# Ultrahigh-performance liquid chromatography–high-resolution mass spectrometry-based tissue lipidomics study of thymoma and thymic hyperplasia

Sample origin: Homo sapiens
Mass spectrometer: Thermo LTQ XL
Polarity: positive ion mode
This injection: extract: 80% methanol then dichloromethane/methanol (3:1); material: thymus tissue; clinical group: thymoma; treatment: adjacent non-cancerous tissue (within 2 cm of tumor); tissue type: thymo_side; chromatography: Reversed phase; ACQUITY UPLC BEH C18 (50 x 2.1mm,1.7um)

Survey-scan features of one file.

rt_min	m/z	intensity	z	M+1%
9.84	112.050	3.3e3	-	-
9.86	685.557	6.2e3	-	-
9.86	158.117	3.4e3	-	-
9.90	796.617	1.2e4	1	56
9.90	784.582	9.6e3	1	61
9.91	777.617	4.9e3	-	-
9.93	116.081	3.3e3	-	-
9.95	145.169	7.4e4	-	-
9.95	115.122	4.7e4	-	-
9.95	822.634	3.4e3	-	-
9.97	113.107	6.6e4	-	-
9.97	776.613	1.0e4	-	-
9.99	640.622	2.4e4	1	34
9.99	167.012	8.9e3	-	-
9.99	826.628	3.4e3	-	-
9.99	786.567	3.3e3	-	-
10.04	115.122	5.2e4	1	4
10.06	522.595	9.2e3	1	40
10.08	836.613	2.7e4	-	-
10.08	718.571	7.5e3	1	47
10.08	228.149	4.5e3	-	-
10.10	111.055	4.2e3	-	-
10.10	139.049	3.8e3	-	-
10.12	688.215	6.0e3	-	-
10.15	770.567	1.1e4	1	47
10.15	552.533	4.1e3	1	33
10.15	686.147	3.8e3	-	-
10.15	684.297	3.7e3	-	-
10.17	837.616	1.2e4	-	-
10.17	685.236	1.0e4	1	51
10.17	684.258	9.8e3	1	62
10.17	690.190	6.8e3	-	-
10.17	198.673	5.5e3	-	-
10.17	684.124	5.1e3	1	66
10.17	684.324	4.5e3	-	-
10.17	687.172	4.2e3	-	-
10.17	744.586	4.0e3	1	67
10.17	684.310	3.9e3	-	-
10.17	834.595	3.6e3	-	-
10.19	715.230	3.4e4	1	30
